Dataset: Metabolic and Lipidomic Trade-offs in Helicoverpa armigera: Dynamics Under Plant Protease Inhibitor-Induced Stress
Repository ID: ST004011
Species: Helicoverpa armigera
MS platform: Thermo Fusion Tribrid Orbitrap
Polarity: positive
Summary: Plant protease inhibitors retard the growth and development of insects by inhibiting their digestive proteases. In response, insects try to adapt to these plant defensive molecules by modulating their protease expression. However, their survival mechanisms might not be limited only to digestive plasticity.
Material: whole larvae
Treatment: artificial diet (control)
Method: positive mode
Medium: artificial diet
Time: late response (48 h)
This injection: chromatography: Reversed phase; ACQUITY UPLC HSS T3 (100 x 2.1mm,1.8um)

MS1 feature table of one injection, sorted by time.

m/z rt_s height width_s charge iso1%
735.7599 945 5.4e4 7 - -
265.1799 945 5.1e4 110 - -
1070.9446 945 4.5e4 11 1 89
821.7438 945 4.3e4 24 - -
261.2213 945 4.3e4 13 - -
963.8355 947 8.9e5 19 1 64
1045.9322 947 7.2e4 15 - -
1159.9832 947 4.7e4 11 - -
925.8207 949 6.2e5 15 1 56
914.8535 949 2.9e5 11 1 61
899.7491 949 2.2e5 22 - -
989.8519 949 1.8e5 15 1 62
1103.0311 949 1.1e5 15 1 57
896.8545 949 1.1e5 20 - -
496.4209 949 8.5e4 16 - -
949.8208 949 7.3e4 11 - -
377.3263 949 6.1e4 24 - -
894.7992 949 6.0e4 13 - -
1088.7393 949 5.2e4 11 - -
384.3473 951 1.8e5 129 - -
925.7633 951 1.4e5 22 1 78
953.7943 951 1.1e5 20 - -
816.6492 951 6.3e4 64 - -
951.8359 953 3.6e5 13 1 79
977.8514 953 2.4e5 13 1 62
927.7793 953 2.3e5 19 1 75
998.9118 953 1.3e5 13 - -
1183.0566 953 1.3e5 17 1 76
1129.0475 953 4.8e4 11 - -
858.8289 953 4.3e4 13 - -
890.8538 955 3.2e5 17 1 67
916.8703 955 1.9e5 20 1 65
1157.0421 955 1.9e5 13 1 80
999.9128 955 1.5e5 13 1 44
1131.0264 955 1.2e5 17 1 82
864.8393 955 8.0e4 15 1 82
1161.9986 955 7.2e4 17 1 80
967.8114 955 4.7e4 11 - -
383.3309 955 4.3e4 103 - -
1017.8824 956 1.5e5 20 1 78
